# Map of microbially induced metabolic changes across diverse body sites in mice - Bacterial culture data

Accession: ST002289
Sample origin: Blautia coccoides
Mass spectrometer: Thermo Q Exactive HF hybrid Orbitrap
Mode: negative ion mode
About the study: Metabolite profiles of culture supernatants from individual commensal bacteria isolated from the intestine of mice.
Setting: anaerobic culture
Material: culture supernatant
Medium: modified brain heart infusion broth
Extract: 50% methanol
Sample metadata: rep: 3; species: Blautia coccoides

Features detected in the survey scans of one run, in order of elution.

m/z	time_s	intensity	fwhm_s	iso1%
248.843	36	1.1e4	9	-
92.928	36	1.0e4	5	-
205.839	37	7.3e4	6	-
207.836	37	7.0e4	7	-
100.926	37	4.1e4	3	8
209.833	37	2.1e4	8	-
269.836	37	1.9e4	6	-
297.732	38	6.0e4	5	15
295.734	38	4.8e4	5	12
291.784	38	2.2e4	5	17
271.833	38	1.8e4	6	-
255.821	38	1.4e4	5	-
156.012	38	7.3e4	5	-
153.868	39	7.7e4	5	-
169.833	39	3.4e4	5	-
167.836	39	3.2e4	7	-
230.868	39	2.5e4	8	-
131.944	39	1.9e4	8	-
171.831	39	1.4e4	5	-
298.855	39	1.4e4	3	27
249.842	39	1.3e4	3	-
169.834	39	1.3e4	7	-
180.102	40	9.4e4	2	-
121.029	40	8.3e4	4	-
155.865	40	5.3e4	10	-
166.050	40	4.7e4	3	-
431.182	40	4.3e4	3	19
159.011	40	3.8e4	3	-
159.102	40	1.5e4	2	-
112.040	40	1.3e4	3	-
123.008	40	1.0e4	4	-
131.071	41	4.8e4	3	-
228.123	41	4.0e4	4	-
141.019	41	2.7e4	3	-
132.900	41	2.3e4	7	-
138.019	41	2.2e4	3	-
159.065	41	1.4e4	3	-
208.097	41	1.4e4	5	-
200.092	42	8.3e4	3	-
135.894	42	6.5e4	7	-
195.113	42	6.4e4	4	8
146.923	42	5.4e4	3	5
157.011	42	5.4e4	3	-
192.928	42	5.3e4	3	-
152.035	42	5.1e4	3	-
84.009	42	4.1e4	3	-
102.956	42	3.8e4	3	-
110.035	42	3.6e4	10	-
166.053	42	3.6e4	13	-
139.944	42	3.5e4	3	-
200.128	42	2.8e4	3	-
184.934	42	2.7e4	3	-
84.990	42	2.6e4	3	-
145.931	42	1.9e4	4	-
90.933	42	1.8e4	2	-
180.066	42	1.7e4	4	-
137.891	42	1.7e4	6	-
194.923	42	1.6e4	2	-
133.014	42	1.5e4	3	-
138.055	42	1.4e4	4	-
87.008	42	1.4e4	4	-
150.889	42	1.2e4	4	-
92.928	42	1.2e4	3	-
241.118	42	1.1e4	3	-
169.863	42	1.0e4	3	-
201.801	42	9.6e4	10	-
187.097	42	8.2e4	3	-
193.815	42	5.1e4	9	-
174.055	42	4.3e4	2	-
213.888	42	3.9e4	9	-
170.045	42	3.8e4	2	-
213.069	42	3.7e4	2	-
145.050	42	3.5e4	3	-
229.097	42	2.9e4	3	-
181.097	42	2.4e4	2	-
310.840	42	2.3e4	9	-
128.928	42	2.2e4	4	-
162.838	42	2.2e4	10	-
160.841	42	2.2e4	11	-
181.086	42	2.1e4	4	-
215.885	42	2.1e4	10	-
202.881	42	1.6e4	3	-
191.019	42	1.5e4	4	-
233.048	42	1.5e4	2	-
212.910	42	1.5e4	4	-
340.165	42	1.3e4	4	-
192.066	42	1.2e4	4	-
314.833	42	1.2e4	7	-
152.071	42	1.1e4	4	-
88.988	42	1.1e4	4	-
73.970	42	1.0e4	4	-
109.999	43	8.5e4	4	-
182.988	43	7.8e4	4	-
297.732	43	6.1e4	3	-
329.232	43	5.4e4	4	21
253.793	43	5.3e4	4	-
100.914	43	4.9e4	4	-
334.743	43	4.2e4	3	30
295.735	43	4.0e4	3	-
255.790	43	3.2e4	4	-
